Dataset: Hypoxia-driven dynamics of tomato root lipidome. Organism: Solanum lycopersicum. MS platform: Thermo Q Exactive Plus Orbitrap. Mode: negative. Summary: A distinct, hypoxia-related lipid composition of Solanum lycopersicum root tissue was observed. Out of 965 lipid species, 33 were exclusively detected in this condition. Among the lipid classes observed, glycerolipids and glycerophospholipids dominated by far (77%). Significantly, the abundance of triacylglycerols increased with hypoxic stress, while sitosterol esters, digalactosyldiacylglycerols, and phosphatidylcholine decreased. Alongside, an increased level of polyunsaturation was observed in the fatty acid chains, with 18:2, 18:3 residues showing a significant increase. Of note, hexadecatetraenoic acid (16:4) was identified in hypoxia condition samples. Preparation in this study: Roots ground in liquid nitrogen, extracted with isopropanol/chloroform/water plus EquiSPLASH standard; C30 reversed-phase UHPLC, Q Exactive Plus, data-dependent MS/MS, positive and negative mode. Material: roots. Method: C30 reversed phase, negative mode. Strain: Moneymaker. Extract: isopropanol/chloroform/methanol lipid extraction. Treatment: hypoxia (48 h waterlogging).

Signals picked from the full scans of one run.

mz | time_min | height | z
134.8638 | 0.88 | 1.0e5 | -
144.0290 | 0.88 | 9.7e4 | -
348.1009 | 0.91 | 5.8e5 | 1
319.0589 | 0.91 | 4.9e5 | -
129.0544 | 0.91 | 4.6e5 | -
322.8931 | 0.91 | 4.3e5 | -
348.0537 | 0.91 | 4.3e5 | -
250.0567 | 0.91 | 4.2e5 | 1
358.0828 | 0.91 | 4.1e5 | -
154.8796 | 0.91 | 4.1e5 | -
361.0696 | 0.91 | 3.5e5 | -
332.9220 | 0.91 | 3.4e5 | -
364.0959 | 0.91 | 3.2e5 | -
299.0903 | 0.91 | 3.2e5 | -
186.9174 | 0.91 | 3.1e5 | -
301.0707 | 0.91 | 3.1e5 | -
308.9162 | 0.91 | 3.0e5 | -
145.0130 | 0.91 | 2.9e5 | -
246.8739 | 0.91 | 2.7e5 | -
243.0155 | 0.91 | 2.7e5 | -
186.1128 | 0.91 | 2.7e5 | -
309.1194 | 0.91 | 2.6e5 | -
510.1533 | 0.91 | 2.6e5 | -
112.9881 | 0.91 | 2.6e5 | -
314.8615 | 0.91 | 2.6e5 | -
204.0507 | 0.91 | 2.5e5 | -
261.1343 | 0.91 | 2.5e5 | -
157.0495 | 0.91 | 2.4e5 | -
234.8477 | 0.91 | 2.3e5 | -
218.0301 | 0.91 | 2.2e5 | -
152.9949 | 0.91 | 2.0e5 | -
423.0892 | 0.91 | 1.9e5 | -
350.0508 | 0.91 | 1.8e5 | -
179.0552 | 0.91 | 1.7e5 | -
372.8200 | 0.91 | 1.6e5 | -
112.9898 | 0.91 | 1.5e5 | -
188.9145 | 0.91 | 1.4e5 | -
400.9091 | 0.91 | 1.3e5 | -
382.8489 | 0.91 | 1.3e5 | -
265.0564 | 0.91 | 1.2e5 | -
237.0251 | 0.91 | 1.2e5 | -
465.1894 | 0.91 | 1.2e5 | -
226.0119 | 0.91 | 1.2e5 | -
297.1109 | 0.91 | 1.2e5 | -
245.0131 | 0.91 | 1.1e5 | -
257.0883 | 0.91 | 1.0e5 | -
279.2250 | 0.91 | 1.0e5 | -
318.0902 | 0.91 | 9.9e4 | -
143.0338 | 0.91 | 9.5e4 | -
431.1922 | 0.91 | 8.4e4 | -
348.8958 | 0.91 | 8.2e4 | -
134.0459 | 0.93 | 5.4e5 | -
111.0073 | 0.93 | 5.2e5 | -
329.0879 | 0.93 | 4.3e5 | -
327.1216 | 0.93 | 3.0e5 | -
112.9884 | 0.93 | 2.8e5 | -
225.0612 | 0.93 | 2.3e5 | -
345.0745 | 0.93 | 2.2e5 | -
217.0294 | 0.93 | 2.1e5 | -
115.0022 | 0.93 | 2.1e5 | -
365.1377 | 0.93 | 1.7e5 | -
371.0983 | 0.93 | 1.6e5 | -
321.0560 | 0.93 | 1.6e5 | -
366.1126 | 0.93 | 1.5e5 | -
565.1924 | 0.93 | 1.4e5 | -
137.0344 | 0.93 | 1.3e5 | -
185.0447 | 0.93 | 1.0e5 | -
101.0229 | 0.93 | 1.0e5 | -
240.8911 | 0.93 | 8.4e4 | -
337.1507 | 0.96 | 3.3e5 | -
203.0555 | 0.96 | 2.9e5 | -
163.0238 | 0.96 | 2.8e5 | -
113.0226 | 0.96 | 2.4e5 | -
255.0907 | 0.96 | 2.0e5 | -
257.0433 | 0.96 | 1.8e5 | -
265.1195 | 0.96 | 1.8e5 | -
280.9082 | 0.96 | 1.7e5 | -
379.1248 | 0.96 | 1.5e5 | -
270.8796 | 0.96 | 1.3e5 | -
248.0927 | 0.96 | 1.3e5 | -
278.9217 | 0.96 | 1.2e5 | -
183.8970 | 0.96 | 1.1e5 | -
201.0761 | 0.96 | 1.1e5 | -
296.0823 | 0.96 | 9.2e4 | -
130.9429 | 0.99 | 5.4e5 | -
171.0653 | 0.99 | 4.0e5 | -
154.9176 | 0.99 | 3.6e5 | -
407.1559 | 0.99 | 3.3e5 | -
147.0651 | 0.99 | 3.2e5 | -
257.0818 | 0.99 | 3.0e5 | -
232.0824 | 0.99 | 3.0e5 | -
217.1076 | 0.99 | 2.8e5 | -
239.0326 | 0.99 | 2.8e5 | -
112.9809 | 0.99 | 2.6e5 | -
214.1443 | 0.99 | 2.4e5 | -
167.0340 | 0.99 | 2.3e5 | -
159.0287 | 0.99 | 2.1e5 | -
271.0601 | 0.99 | 1.8e5 | -
112.0026 | 0.99 | 1.6e5 | -
259.0977 | 0.99 | 1.6e5 | -
215.0921 | 0.99 | 1.5e5 | -
282.1134 | 0.99 | 1.5e5 | -
261.9141 | 0.99 | 1.5e5 | -
193.0498 | 0.99 | 1.3e5 | -
161.0444 | 0.99 | 1.2e5 | -
339.0872 | 0.99 | 1.2e5 | -
198.0401 | 0.99 | 9.7e4 | -
415.1974 | 0.99 | 9.5e4 | -
417.2130 | 0.99 | 9.4e4 | -
172.0605 | 0.99 | 8.6e4 | -
131.0701 | 1.01 | 5.6e5 | -
149.0232 | 1.01 | 5.6e5 | -
203.1282 | 1.01 | 4.6e5 | -
228.1601 | 1.01 | 4.3e5 | -
199.0969 | 1.01 | 3.9e5 | -
479.2134 | 1.01 | 3.9e5 | 1
213.1127 | 1.01 | 3.8e5 | -
165.0547 | 1.01 | 3.3e5 | -
189.1124 | 1.01 | 3.1e5 | -
192.9958 | 1.01 | 3.0e5 | -
159.0651 | 1.01 | 2.8e5 | -
239.0922 | 1.01 | 2.8e5 | -
120.9849 | 1.01 | 2.8e5 | -
168.0292 | 1.01 | 2.7e5 | -
117.0544 | 1.01 | 2.7e5 | -
267.0875 | 1.01 | 2.6e5 | -
323.1865 | 1.01 | 2.6e5 | -
227.0921 | 1.01 | 2.6e5 | -
163.0390 | 1.01 | 2.6e5 | -
175.0966 | 1.01 | 2.5e5 | -
179.0341 | 1.01 | 2.5e5 | -
157.0859 | 1.01 | 2.5e5 | -
154.0134 | 1.01 | 2.5e5 | -
177.0184 | 1.01 | 2.5e5 | -
229.0866 | 1.01 | 2.5e5 | -
471.2004 | 1.01 | 2.4e5 | -
257.1031 | 1.01 | 2.3e5 | -
493.2293 | 1.01 | 2.3e5 | -
103.0385 | 1.01 | 2.2e5 | -
243.1235 | 1.01 | 2.2e5 | -
121.0233 | 1.01 | 2.2e5 | -
177.0548 | 1.01 | 2.0e5 | -
147.0439 | 1.01 | 2.0e5 | -
197.0812 | 1.01 | 1.8e5 | -
245.1393 | 1.01 | 1.8e5 | -
341.1969 | 1.01 | 1.6e5 | -
253.1081 | 1.01 | 1.6e5 | -
297.1705 | 1.01 | 1.6e5 | -
253.0715 | 1.01 | 1.6e5 | -
122.0233 | 1.01 | 1.5e5 | -
203.0918 | 1.01 | 1.4e5 | -
273.1345 | 1.01 | 1.4e5 | -
231.1234 | 1.01 | 1.4e5 | -
117.0178 | 1.01 | 1.3e5 | -
283.0514 | 1.01 | 1.3e5 | -
327.1813 | 1.01 | 1.3e5 | -
283.1183 | 1.01 | 1.3e5 | -
260.9162 | 1.01 | 1.2e5 | -
229.1077 | 1.01 | 1.2e5 | -
161.0809 | 1.01 | 1.2e5 | -
301.2022 | 1.01 | 1.1e5 | -
180.9206 | 1.01 | 1.1e5 | -
431.2284 | 1.01 | 1.1e5 | -
259.1187 | 1.01 | 1.0e5 | -
219.1233 | 1.01 | 1.0e5 | -
136.0392 | 1.01 | 9.7e4 | -
241.1077 | 1.01 | 9.7e4 | -
223.0971 | 1.01 | 9.6e4 | -
267.1238 | 1.01 | 9.6e4 | -
247.1185 | 1.01 | 9.1e4 | -
287.1864 | 1.01 | 9.0e4 | -
401.1816 | 1.01 | 8.9e4 | -
305.1175 | 1.01 | 8.8e4 | -
311.1503 | 1.01 | 8.8e4 | -
179.0704 | 1.01 | 8.6e4 | -
321.1708 | 1.01 | 8.1e4 | -
337.1291 | 1.01 | 8.1e4 | -
301.1289 | 1.01 | 7.6e4 | -
347.1712 | 1.01 | 7.3e4 | -
331.1220 | 1.01 | 6.8e4 | -
213.0761 | 1.01 | 6.3e4 | -
169.0860 | 1.04 | 5.7e5 | -
327.2178 | 1.04 | 5.4e5 | -
325.2020 | 1.04 | 5.2e5 | 1
227.1285 | 1.04 | 5.0e5 | -
455.1559 | 1.04 | 4.1e5 | -
255.1238 | 1.04 | 4.0e5 | 1
287.0021 | 1.04 | 3.9e5 | -
269.1394 | 1.04 | 3.7e5 | -
307.1552 | 1.04 | 3.7e5 | -
207.0657 | 1.04 | 3.0e5 | -
295.1550 | 1.04 | 2.9e5 | -
287.1500 | 1.04 | 2.9e5 | -
231.1599 | 1.04 | 2.8e5 | -
183.1018 | 1.04 | 2.7e5 | -
209.0815 | 1.04 | 2.7e5 | -
118.0285 | 1.04 | 2.6e5 | -
283.1550 | 1.04 | 2.3e5 | -
285.1343 | 1.04 | 2.1e5 | -
238.0718 | 1.04 | 2.1e5 | -
